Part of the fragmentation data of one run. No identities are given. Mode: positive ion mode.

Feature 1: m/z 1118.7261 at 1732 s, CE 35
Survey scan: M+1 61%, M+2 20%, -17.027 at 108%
[1070.3682, 1.00];[1084.5352, 0.44];[647.2286, 0.43];[1086.4783, 0.42];[908.1925, 0.35];[377.2811, 0.15];[666.2471, 0.09]

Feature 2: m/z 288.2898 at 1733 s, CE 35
[214.2712, 1.00];[120.1228, 0.80];[102.0580, 0.36];[84.1201, 0.08];[270.1878, 0.04]

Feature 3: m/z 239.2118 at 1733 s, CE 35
[221.1257, 1.00];[133.1489, 0.41];[151.0733, 0.38];[203.1841, 0.32];[212.2053, 0.27];[193.0888, 0.22];[211.1878, 0.17];[77.0730, 0.16];[219.1423, 0.15];[161.1292, 0.12];[204.2293, 0.09];[168.0050, 0.09];[177.9668, 0.09];[177.0892, 0.09];[208.1894, 0.07];[207.2647, 0.06];[223.0905, 0.06];[165.1319, 0.06];[175.0581, 0.06];[121.1299, 0.05];[201.8578, 0.04];[97.0586, 0.04]

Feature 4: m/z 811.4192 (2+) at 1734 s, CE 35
[736.7490, 1.00];[680.2241, 0.53];[737.4731, 0.35];[788.5549, 0.29];[680.9619, 0.22];[1165.5175, 0.21];[722.7768, 0.16];[666.5385, 0.14];[793.7049, 0.11];[1164.4746, 0.10];[1066.4849, 0.09];[1222.4846, 0.07];[1166.5187, 0.07];[728.0576, 0.06];[1065.4154, 0.05];[794.5242, 0.05];[802.1613, 0.05];[1221.6003, 0.05];[723.4237, 0.05];[308.3851, 0.04];[1223.5961, 0.03];[995.3627, 0.03]

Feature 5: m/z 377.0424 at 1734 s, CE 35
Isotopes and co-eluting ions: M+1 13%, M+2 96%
[309.0099, 1.00];[307.9953, 0.32]

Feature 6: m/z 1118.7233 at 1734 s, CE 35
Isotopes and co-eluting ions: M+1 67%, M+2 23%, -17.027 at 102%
[1031.4407, 1.00];[787.0391, 0.56];[990.0134, 0.53];[854.4460, 0.48];[956.2397, 0.35];[666.4200, 0.32];[794.3082, 0.22]

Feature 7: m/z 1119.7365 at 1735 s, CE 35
[355.3492, 1.00]

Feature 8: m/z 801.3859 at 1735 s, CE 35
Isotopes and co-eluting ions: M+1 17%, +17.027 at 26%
[720.2208, 1.00];[757.1913, 0.94];[713.3506, 0.85];[661.3913, 0.67];[569.2467, 0.63];[783.4521, 0.62];[639.4395, 0.52];[578.4251, 0.46];[337.1387, 0.44];[458.3047, 0.42];[446.4321, 0.40];[779.5978, 0.34];[670.9261, 0.32];[727.9360, 0.30];[477.3950, 0.29];[771.3200, 0.28];[602.2273, 0.28];[475.3782, 0.25];[546.2299, 0.22];[436.9669, 0.22];[421.1119, 0.20];[620.9118, 0.19]

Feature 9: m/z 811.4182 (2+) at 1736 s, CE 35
[737.1940, 1.00];[680.5420, 0.44];[736.4995, 0.29];[788.4941, 0.23];[1165.5278, 0.20];[679.9204, 0.17];[723.0244, 0.17];[666.2879, 0.13];[1222.5624, 0.09];[1164.4595, 0.08];[728.1635, 0.08];[793.9033, 0.07];[1166.4592, 0.06];[793.2702, 0.05];[1066.3828, 0.04];[667.1857, 0.04];[1221.4579, 0.04];[802.2930, 0.04];[681.3577, 0.04];[1065.3586, 0.03];[1223.4102, 0.03];[1067.5758, 0.03]

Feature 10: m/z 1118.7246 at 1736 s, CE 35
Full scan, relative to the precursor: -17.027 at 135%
[1100.6343, 1.00];[1002.3003, 0.94];[649.8528, 0.67];[961.8989, 0.63];[429.5133, 0.61];[909.5181, 0.40]

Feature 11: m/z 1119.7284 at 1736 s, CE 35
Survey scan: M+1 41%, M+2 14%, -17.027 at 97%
[957.0731, 1.00];[1038.4607, 0.94];[810.6377, 0.57];[1043.6338, 0.47];[1101.3993, 0.43];[926.3671, 0.40];[732.2809, 0.35];[485.1427, 0.33];[696.6491, 0.30];[882.9763, 0.20];[741.6219, 0.19];[762.2828, 0.19];[1069.1270, 0.18];[1075.5179, 0.18];[1060.6847, 0.16];[843.0594, 0.15];[666.6993, 0.12]

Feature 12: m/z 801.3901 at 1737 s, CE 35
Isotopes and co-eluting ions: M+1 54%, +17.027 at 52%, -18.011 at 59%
[679.8325, 1.00];[783.3883, 0.61];[727.9598, 0.60];[553.9082, 0.57];[785.2792, 0.46];[710.4924, 0.43];[756.9844, 0.40];[583.5001, 0.40];[769.2766, 0.37];[780.7763, 0.35];[747.1938, 0.34];[657.3960, 0.31];[713.6479, 0.30];[461.3435, 0.30];[639.1242, 0.29];[584.8603, 0.25];[644.2717, 0.23];[629.5884, 0.23];[748.9559, 0.19];[589.0933, 0.19];[765.0674, 0.18];[723.4211, 0.18]

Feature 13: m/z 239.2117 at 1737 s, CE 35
[219.0406, 1.00];[221.1681, 0.86];[203.0834, 0.60];[198.1279, 0.38];[133.0514, 0.35];[183.1337, 0.19];[209.2252, 0.19];[123.0338, 0.16];[211.1071, 0.12];[207.9216, 0.12];[212.1095, 0.10];[204.0002, 0.10];[175.9993, 0.09];[222.1578, 0.07];[120.0650, 0.06];[88.0917, 0.05];[181.1752, 0.05];[79.0104, 0.05];[175.1191, 0.05];[76.9489, 0.03];[195.1732, 0.03];[197.1301, 0.03]

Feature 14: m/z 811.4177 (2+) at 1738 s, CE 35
[736.9230, 1.00];[680.5086, 0.34];[1165.5079, 0.14];[788.2809, 0.13];[722.8021, 0.09];[666.1645, 0.09];[679.8510, 0.07];[1222.4778, 0.06];[737.9522, 0.06];[1066.4343, 0.05];[1164.5005, 0.05];[1166.6080, 0.05];[789.0314, 0.05];[793.6606, 0.05];[727.8553, 0.04];[666.9811, 0.03];[1065.4232, 0.03];[995.4091, 0.03];[723.4089, 0.03];[681.4808, 0.03];[1221.4407, 0.02];[1223.4705, 0.02]

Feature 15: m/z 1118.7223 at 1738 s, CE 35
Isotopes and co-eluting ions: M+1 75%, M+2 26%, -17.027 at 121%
[956.2837, 1.00];[916.2554, 0.56];[971.5571, 0.43];[1085.9358, 0.32];[1019.7832, 0.23];[758.7573, 0.10];[795.1671, 0.09];[794.1623, 0.06]

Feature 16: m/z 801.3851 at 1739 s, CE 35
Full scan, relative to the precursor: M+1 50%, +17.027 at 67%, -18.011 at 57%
[783.2948, 1.00];[603.4208, 0.90];[736.4328, 0.80];[748.9998, 0.77];[411.2635, 0.71];[727.9531, 0.69];[713.4556, 0.64];[670.1033, 0.62];[751.2199, 0.49];[782.3718, 0.47];[785.3192, 0.46];[788.4074, 0.46];[773.0515, 0.41];[740.5784, 0.38];[476.8979, 0.34];[719.7477, 0.33];[639.4301, 0.33];[660.8682, 0.29];[754.8583, 0.27];[267.3241, 0.26];[500.1671, 0.25];[470.2153, 0.24]

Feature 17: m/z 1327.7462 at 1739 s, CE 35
[731.2551, 1.00];[504.1213, 0.18];[1158.7046, 0.13];[1063.9622, 0.11];[732.3054, 0.10];[993.3513, 0.09];[1010.1250, 0.09];[667.4744, 0.09];[990.3446, 0.07];[1173.3385, 0.07];[1148.5177, 0.06];[1005.4198, 0.06];[599.9760, 0.05];[1055.5061, 0.05];[1198.9644, 0.04];[556.5742, 0.04];[1064.6067, 0.04];[536.3380, 0.04];[716.6227, 0.04];[1109.7937, 0.03];[1274.6453, 0.03];[1275.2863, 0.03]

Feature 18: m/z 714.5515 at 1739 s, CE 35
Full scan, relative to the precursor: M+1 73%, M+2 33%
[696.1413, 1.00];[552.4121, 0.64];[697.3257, 0.45];[440.2722, 0.30];[650.6739, 0.25];[516.3016, 0.22];[474.3378, 0.21];[618.9051, 0.20];[553.0529, 0.20];[546.0536, 0.19];[615.4445, 0.19];[668.4354, 0.19];[476.1560, 0.19];[639.7379, 0.17];[545.2025, 0.16];[469.5025, 0.16];[633.4737, 0.15];[573.7267, 0.14];[632.2531, 0.14];[602.7115, 0.12];[553.8287, 0.12];[404.3224, 0.12]

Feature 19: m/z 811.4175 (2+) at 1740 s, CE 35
[736.9412, 1.00];[680.4970, 0.41];[788.5092, 0.16];[1165.5399, 0.14];[722.8849, 0.14];[793.6246, 0.11];[679.8240, 0.11];[666.2549, 0.09];[1222.5044, 0.07];[728.1619, 0.07];[1164.5581, 0.07];[1066.5913, 0.06];[737.8776, 0.06];[1166.4971, 0.05];[802.0889, 0.04];[1065.4958, 0.04];[666.9957, 0.04];[995.3808, 0.03];[1223.4907, 0.02]

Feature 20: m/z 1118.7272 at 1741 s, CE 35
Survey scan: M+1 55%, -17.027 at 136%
[1049.3464, 1.00];[1100.7999, 0.87];[1028.6483, 0.71];[1101.6079, 0.68];[898.9587, 0.54];[663.3022, 0.46];[832.7428, 0.45];[956.3533, 0.44];[1007.5137, 0.32];[1075.2222, 0.28];[871.1909, 0.14]

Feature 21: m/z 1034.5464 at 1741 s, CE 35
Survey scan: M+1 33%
[1016.4553, 1.00];[416.3917, 0.08];[902.3832, 0.05];[398.4427, 0.04];[578.5813, 0.04];[872.3650, 0.03];[560.5933, 0.02];[1017.5082, 0.02]

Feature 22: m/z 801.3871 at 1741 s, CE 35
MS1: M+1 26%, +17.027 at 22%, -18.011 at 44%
[713.9637, 1.00];[741.0208, 0.99];[769.6507, 0.72];[679.7208, 0.62];[782.9528, 0.58];[639.3366, 0.57];[592.9079, 0.55];[477.2473, 0.51];[732.6911, 0.51];[749.2911, 0.51];[730.8203, 0.50];[727.7468, 0.48];[571.9962, 0.44];[600.1939, 0.44];[670.0626, 0.44];[330.1134, 0.42];[709.4022, 0.36];[707.8971, 0.36];[627.7358, 0.36];[609.2565, 0.32];[720.4931, 0.31];[621.2253, 0.29]

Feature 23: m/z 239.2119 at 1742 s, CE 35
[219.0454, 1.00];[208.1553, 0.21];[198.0799, 0.12];[230.2589, 0.10];[204.1003, 0.09];[131.0314, 0.08];[203.0420, 0.07];[162.9859, 0.07];[177.0840, 0.05];[222.2338, 0.05];[183.2294, 0.04];[210.1659, 0.03];[151.0956, 0.03];[193.1579, 0.03];[167.1740, 0.03];[168.8338, 0.03];[147.1813, 0.03];[209.0590, 0.02]

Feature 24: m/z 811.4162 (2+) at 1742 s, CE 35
[736.7706, 1.00];[680.2407, 0.48];[737.4727, 0.33];[788.5468, 0.27];[1165.5833, 0.21];[680.9577, 0.18];[722.7966, 0.16];[666.2641, 0.12];[1222.4938, 0.10];[794.0268, 0.10];[1164.4917, 0.08];[1066.4397, 0.07];[802.1553, 0.06];[1166.6326, 0.05];[666.9136, 0.05];[1065.4545, 0.05];[793.3203, 0.04];[1221.5306, 0.04];[994.4680, 0.04];[723.5426, 0.03];[728.3839, 0.03];[727.7375, 0.02]

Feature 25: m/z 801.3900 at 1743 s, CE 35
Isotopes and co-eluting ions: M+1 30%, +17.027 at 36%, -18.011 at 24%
[749.0632, 1.00];[783.2650, 0.82];[713.3663, 0.75];[709.9941, 0.54];[762.9565, 0.39];[720.5565, 0.38];[462.0965, 0.35];[661.8544, 0.27];[707.3867, 0.26];[680.7460, 0.26];[670.4774, 0.25];[711.1459, 0.24];[639.1973, 0.23];[506.1423, 0.22];[731.7783, 0.21];[660.6118, 0.19];[519.6895, 0.18];[692.7143, 0.17];[397.3344, 0.16];[736.3763, 0.15];[769.3481, 0.14];[629.3731, 0.14]

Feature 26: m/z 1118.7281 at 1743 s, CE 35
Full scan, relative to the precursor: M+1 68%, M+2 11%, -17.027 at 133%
[987.8016, 1.00];[899.1470, 0.59];[486.1178, 0.35]

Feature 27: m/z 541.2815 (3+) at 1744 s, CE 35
[736.5103, 1.00];[491.4106, 0.15];[509.7027, 0.09];[525.8728, 0.04];[679.8220, 0.03];[497.6561, 0.03];[680.4987, 0.02]

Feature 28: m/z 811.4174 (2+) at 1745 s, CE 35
[736.8998, 1.00];[680.2536, 0.41];[1165.5386, 0.14];[680.9662, 0.13];[722.9501, 0.11];[666.1754, 0.10];[788.2982, 0.10];[793.6857, 0.08];[1066.4713, 0.07];[1222.4861, 0.07];[1164.5364, 0.06];[728.1126, 0.06];[789.0219, 0.06];[1166.5825, 0.05];[737.9590, 0.04];[666.9892, 0.03];[308.2519, 0.03];[995.5594, 0.03];[802.1270, 0.03];[1223.5349, 0.03];[1221.5532, 0.03]

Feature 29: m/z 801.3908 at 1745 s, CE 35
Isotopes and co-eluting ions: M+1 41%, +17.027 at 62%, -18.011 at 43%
[542.6642, 1.00];[769.4995, 0.77];[660.7733, 0.46];[483.3483, 0.40];[662.9600, 0.39];[788.8038, 0.34];[770.9776, 0.33];[747.5948, 0.32];[409.4830, 0.32];[321.1128, 0.24];[785.7518, 0.23];[713.6396, 0.23];[661.3907, 0.20];[410.8246, 0.20];[629.3267, 0.19];[687.3600, 0.18];[748.9986, 0.18];[639.3187, 0.18];[633.9234, 0.15];[707.5380, 0.15];[381.8171, 0.14];[783.6279, 0.14]

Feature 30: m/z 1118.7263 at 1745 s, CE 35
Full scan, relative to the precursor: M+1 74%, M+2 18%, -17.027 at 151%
[794.3999, 1.00];[851.4943, 0.93];[962.1541, 0.75];[1055.8789, 0.64];[610.4567, 0.63];[1100.5406, 0.36];[938.7227, 0.27];[980.5350, 0.26]

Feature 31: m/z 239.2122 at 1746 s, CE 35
[219.0529, 1.00];[221.1693, 0.39];[133.1715, 0.21];[209.0786, 0.08];[220.0862, 0.07];[151.1318, 0.07];[211.2570, 0.06];[197.1391, 0.06];[110.1518, 0.05];[122.9569, 0.04];[195.1391, 0.04];[198.0258, 0.04];[174.9909, 0.04];[181.0823, 0.04];[230.1342, 0.03];[179.1311, 0.03];[222.1407, 0.03];[193.0064, 0.03];[91.0026, 0.03];[84.9904, 0.03];[155.0507, 0.03];[121.9112, 0.02]

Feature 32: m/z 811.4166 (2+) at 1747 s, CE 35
[736.7284, 1.00];[680.1859, 0.49];[737.4688, 0.43];[788.5206, 0.26];[1165.5087, 0.22];[666.3738, 0.20];[680.9196, 0.19];[722.7847, 0.18];[1164.4823, 0.10];[1066.4309, 0.08];[1222.6766, 0.08];[793.4118, 0.08];[728.2293, 0.07];[1166.5331, 0.07];[794.1320, 0.06];[723.5148, 0.06];[1065.4532, 0.04];[1221.8212, 0.04];[1223.6057, 0.04];[995.3970, 0.04];[801.8569, 0.03];[308.3047, 0.03]

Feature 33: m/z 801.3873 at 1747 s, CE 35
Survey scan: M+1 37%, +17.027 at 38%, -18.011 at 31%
[752.2443, 1.00];[708.2910, 0.42];[750.0328, 0.40];[352.3325, 0.37];[688.3558, 0.37];[599.3924, 0.34];[710.2202, 0.33];[629.4005, 0.32];[671.4689, 0.31];[375.2897, 0.27];[783.7170, 0.27];[785.5368, 0.27];[746.8399, 0.22];[782.9040, 0.21];[587.2956, 0.19];[518.3350, 0.18];[477.1210, 0.16];[517.3633, 0.13];[557.2130, 0.12];[558.4308, 0.11];[758.6484, 0.11];[731.3724, 0.11]

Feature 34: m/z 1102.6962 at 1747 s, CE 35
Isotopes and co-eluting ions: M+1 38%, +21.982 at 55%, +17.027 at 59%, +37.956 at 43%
[666.2748, 1.00];[665.3461, 0.70];[1084.4945, 0.37];[648.2229, 0.30];[1044.4209, 0.26];[485.3346, 0.23];[486.3627, 0.21];[647.4047, 0.20];[892.1871, 0.12];[608.2167, 0.11];[504.3453, 0.10];[834.8099, 0.09];[893.1572, 0.09];[1043.8042, 0.08];[487.2793, 0.05];[339.2325, 0.05];[971.4344, 0.05];[989.4121, 0.04];[372.1641, 0.04];[1074.7271, 0.04];[607.3748, 0.04];[747.5114, 0.04]

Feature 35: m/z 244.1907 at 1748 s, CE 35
[226.2020, 1.00]

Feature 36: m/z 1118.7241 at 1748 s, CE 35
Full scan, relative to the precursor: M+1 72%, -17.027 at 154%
[1102.8362, 1.00];[864.5846, 0.63];[797.1973, 0.44];[986.2861, 0.33];[1093.0170, 0.22];[956.3979, 0.17];[810.5997, 0.17];[955.3627, 0.16];[1098.6958, 0.13];[776.3038, 0.11];[778.8127, 0.09];[1060.2701, 0.09]

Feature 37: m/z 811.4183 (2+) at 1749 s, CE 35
[736.9518, 1.00];[680.2095, 0.36];[1165.5016, 0.15];[788.3208, 0.15];[680.9507, 0.14];[793.6335, 0.10];[722.7951, 0.09];[789.0694, 0.08];[666.1829, 0.07];[1164.4420, 0.07];[1222.5084, 0.06];[1066.4783, 0.04];[1166.4744, 0.04];[1065.4861, 0.04];[723.4163, 0.03];[666.9744, 0.03];[794.5900, 0.03];[727.6732, 0.03];[738.0547, 0.03];[728.5645, 0.03];[1221.4973, 0.03];[994.4832, 0.02]

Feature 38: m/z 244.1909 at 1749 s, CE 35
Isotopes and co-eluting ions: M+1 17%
[226.1443, 1.00]

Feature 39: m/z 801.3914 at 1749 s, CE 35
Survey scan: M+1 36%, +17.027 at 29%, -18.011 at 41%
[788.5492, 1.00];[739.4807, 0.78];[749.1694, 0.76];[477.2427, 0.58];[728.0092, 0.54];[557.2015, 0.52];[786.9257, 0.47];[768.6999, 0.47];[778.0192, 0.47];[629.4128, 0.47];[779.2567, 0.47];[784.4161, 0.42];[287.3199, 0.39];[671.6378, 0.39];[553.4569, 0.36];[459.3857, 0.30];[667.1418, 0.29];[787.8392, 0.27];[441.5032, 0.26];[712.9508, 0.22];[617.0045, 0.18];[769.3196, 0.17]

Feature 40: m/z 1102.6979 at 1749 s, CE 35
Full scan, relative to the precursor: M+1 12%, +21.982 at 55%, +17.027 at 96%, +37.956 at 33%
[666.2616, 1.00];[665.2773, 0.60];[1084.6045, 0.41];[1044.4275, 0.26];[648.2838, 0.24];[486.2386, 0.18];[485.2359, 0.17];[647.4106, 0.16];[608.4214, 0.10];[892.4073, 0.08];[971.3280, 0.07];[373.4023, 0.07];[598.3435, 0.06];[487.2328, 0.05];[989.5774, 0.05];[607.3408, 0.05];[893.4343, 0.05];[514.2998, 0.04];[746.3184, 0.04];[339.0014, 0.04];[504.4285, 0.04];[536.5202, 0.03]

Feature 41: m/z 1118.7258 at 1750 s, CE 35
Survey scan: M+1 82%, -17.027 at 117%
[1100.2461, 1.00];[1046.6609, 0.51];[956.3961, 0.42];[682.2563, 0.35];[787.4000, 0.33];[989.1581, 0.27]

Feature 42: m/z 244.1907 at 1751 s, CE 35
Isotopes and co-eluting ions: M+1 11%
[226.1645, 1.00]

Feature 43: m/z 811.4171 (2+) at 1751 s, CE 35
[736.7711, 1.00];[680.2112, 0.55];[737.5016, 0.34];[788.6785, 0.27];[1165.4968, 0.20];[680.9448, 0.18];[666.5828, 0.17];[793.6811, 0.13];[722.8254, 0.11];[1222.4767, 0.09];[1164.5480, 0.08];[1066.4580, 0.06];[728.0583, 0.06];[665.7778, 0.05];[794.5252, 0.05];[1166.4106, 0.05];[723.5539, 0.05];[1223.5813, 0.04];[995.4151, 0.04];[1221.5093, 0.03];[308.1937, 0.03];[1065.3943, 0.03]

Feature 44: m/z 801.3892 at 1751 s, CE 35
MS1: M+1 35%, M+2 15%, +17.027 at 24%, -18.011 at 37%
[714.0652, 1.00];[625.0893, 0.99];[787.8347, 0.78];[783.4520, 0.75];[749.0463, 0.61];[709.9686, 0.52];[616.5168, 0.51];[389.0093, 0.49];[719.7809, 0.48];[757.2709, 0.43];[736.3597, 0.41];[553.9336, 0.39];[409.1111, 0.37];[725.9146, 0.36];[765.3881, 0.36];[755.6245, 0.30];[720.5980, 0.29];[639.6841, 0.27];[484.3828, 0.26];[608.4324, 0.25];[342.1612, 0.23];[499.2075, 0.16]

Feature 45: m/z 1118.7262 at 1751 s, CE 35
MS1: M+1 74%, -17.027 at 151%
[956.6257, 1.00];[883.9058, 0.95];[1100.3843, 0.74];[682.1146, 0.71];[829.5365, 0.62];[721.9689, 0.55];[984.3052, 0.40]

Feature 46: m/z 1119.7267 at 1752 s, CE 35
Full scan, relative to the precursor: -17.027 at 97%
[745.8262, 1.00];[957.5272, 0.96];[534.2764, 0.92];[969.4252, 0.67];[1056.7700, 0.66];[972.1282, 0.64];[795.6711, 0.49];[703.3917, 0.42];[1013.2455, 0.37];[613.4921, 0.26];[483.2079, 0.22];[558.5276, 0.16];[1073.3834, 0.16]

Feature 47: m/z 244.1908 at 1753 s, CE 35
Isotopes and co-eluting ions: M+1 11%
[226.1749, 1.00]

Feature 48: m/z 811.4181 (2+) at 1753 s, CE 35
[737.1235, 1.00];[680.2287, 0.40];[1165.5491, 0.18];[722.9595, 0.15];[681.0284, 0.14];[788.3309, 0.14];[666.1839, 0.09];[736.3246, 0.08];[1222.5000, 0.08];[789.0127, 0.08];[794.0424, 0.08];[1164.5094, 0.07];[1066.4390, 0.06];[1166.6201, 0.05];[728.0843, 0.04];[793.1833, 0.04];[666.9910, 0.04];[1065.3760, 0.04];[1223.5946, 0.03];[995.3831, 0.03];[308.2043, 0.03];[1221.4951, 0.03]

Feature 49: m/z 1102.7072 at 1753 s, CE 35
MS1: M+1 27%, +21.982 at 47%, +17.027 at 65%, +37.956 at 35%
[666.3315, 1.00];[665.2604, 0.69];[1084.5049, 0.43];[1044.3770, 0.26];[648.3339, 0.25];[647.3004, 0.18];[892.5306, 0.14];[485.1977, 0.13];[486.2031, 0.11];[607.1368, 0.09];[893.3457, 0.08];[971.4016, 0.08];[487.1954, 0.06];[504.3603, 0.06];[339.1656, 0.05];[608.2461, 0.04];[357.3898, 0.04];[373.1965, 0.03];[1074.7222, 0.03];[746.3433, 0.03];[875.9072, 0.03];[835.3046, 0.03]

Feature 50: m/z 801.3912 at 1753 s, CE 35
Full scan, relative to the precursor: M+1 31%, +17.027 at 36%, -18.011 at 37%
[592.9343, 1.00];[638.8307, 0.88];[769.1061, 0.72];[570.6484, 0.66];[757.2614, 0.60];[713.8021, 0.58];[783.2849, 0.58];[620.9647, 0.56];[715.3165, 0.54];[736.3858, 0.49];[530.1271, 0.48];[652.2127, 0.42];[311.1452, 0.31];[693.8184, 0.28];[757.8713, 0.26];[638.1371, 0.25];[531.4772, 0.25];[745.4180, 0.24];[648.2160, 0.22];[498.9274, 0.21];[464.2433, 0.20];[671.3726, 0.17]

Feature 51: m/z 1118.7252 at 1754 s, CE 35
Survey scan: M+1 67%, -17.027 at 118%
[938.2191, 1.00];[956.7095, 0.86];[1100.7786, 0.64];[805.1932, 0.57];[695.5187, 0.43];[945.2188, 0.24];[867.4553, 0.23];[691.0476, 0.17]

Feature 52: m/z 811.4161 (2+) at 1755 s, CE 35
[736.7122, 1.00];[680.2295, 0.52];[737.4246, 0.39];[788.4982, 0.25];[1165.5751, 0.19];[680.9781, 0.17];[722.8870, 0.14];[666.4175, 0.13];[1164.6389, 0.10];[794.0829, 0.09];[1222.5164, 0.08];[1066.3706, 0.07];[1166.5929, 0.07];[728.0435, 0.06];[802.2098, 0.05];[793.2853, 0.05];[723.7212, 0.04];[1065.3730, 0.04];[1223.5010, 0.04];[995.5715, 0.04];[665.7614, 0.04];[1221.5385, 0.03]

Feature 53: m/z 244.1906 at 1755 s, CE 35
[226.1322, 1.00]

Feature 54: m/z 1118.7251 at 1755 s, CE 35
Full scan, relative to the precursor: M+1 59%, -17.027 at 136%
[794.4185, 1.00];[907.3435, 0.76];[647.8546, 0.74];[938.0406, 0.55];[906.3209, 0.48];[971.2374, 0.42];[955.8887, 0.41];[875.0730, 0.37];[445.4524, 0.30];[960.5031, 0.28];[892.0293, 0.21]

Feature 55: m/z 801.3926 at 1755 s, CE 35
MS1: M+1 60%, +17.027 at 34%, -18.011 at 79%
[783.3079, 1.00];[757.4442, 0.93];[477.2269, 0.78];[335.7031, 0.72];[605.0754, 0.68];[727.9166, 0.36];[773.7809, 0.26];[713.4858, 0.22];[769.4938, 0.21];[687.5150, 0.18];[672.2449, 0.17];[405.2220, 0.17];[495.4027, 0.16];[779.2756, 0.15];[723.5392, 0.14];[578.1509, 0.14];[626.5319, 0.14];[760.7714, 0.14];[372.2571, 0.13];[736.1965, 0.13];[627.3613, 0.11];[639.3260, 0.11]

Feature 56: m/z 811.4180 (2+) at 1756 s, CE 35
[736.9101, 1.00];[680.1927, 0.38];[681.0079, 0.16];[788.3640, 0.16];[723.0057, 0.14];[1165.5712, 0.12];[666.2039, 0.10];[1164.5952, 0.09];[793.7363, 0.09];[1222.4663, 0.08];[789.0419, 0.07];[1166.5273, 0.06];[1066.4985, 0.05];[737.8152, 0.05];[666.8759, 0.04];[802.1208, 0.04];[995.4399, 0.04];[1065.4650, 0.03];[1221.3970, 0.03];[1067.5189, 0.03];[794.7148, 0.02];[308.2736, 0.02]

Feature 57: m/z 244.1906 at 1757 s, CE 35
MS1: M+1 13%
[226.2041, 1.00]

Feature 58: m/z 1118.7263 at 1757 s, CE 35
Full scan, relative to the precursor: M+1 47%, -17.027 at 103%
[964.0627, 1.00];[746.5414, 0.72];[956.2323, 0.63];[475.0118, 0.56];[1082.7432, 0.52];[664.9691, 0.35];[953.5441, 0.32];[1059.3059, 0.27];[1025.2294, 0.26];[510.0007, 0.26];[731.2461, 0.20]

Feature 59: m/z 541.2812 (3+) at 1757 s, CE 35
[736.5396, 1.00];[491.3848, 0.12];[509.7100, 0.08];[525.7227, 0.04];[680.0190, 0.03];[497.8099, 0.03];[582.6505, 0.02]

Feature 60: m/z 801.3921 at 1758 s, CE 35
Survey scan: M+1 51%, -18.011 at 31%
[783.4337, 1.00];[607.7775, 0.73];[553.7272, 0.68];[736.4869, 0.65];[281.9331, 0.53];[782.6738, 0.50];[727.9190, 0.45];[554.6119, 0.38];[627.1955, 0.36];[621.2512, 0.33];[757.3046, 0.31];[700.2000, 0.30];[713.8820, 0.25];[765.6636, 0.25];[639.4050, 0.24];[685.7830, 0.23];[457.2190, 0.22];[603.4327, 0.21];[670.9571, 0.20];[355.1898, 0.19];[703.3638, 0.19];[638.7836, 0.18]

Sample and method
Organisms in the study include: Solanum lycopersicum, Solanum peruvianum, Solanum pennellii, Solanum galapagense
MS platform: LTQ-FT (Thermo Fisher Scientific)
Sample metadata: organism: Solanum pennellii; cultivar: LA0716; tissue: fruit
Project: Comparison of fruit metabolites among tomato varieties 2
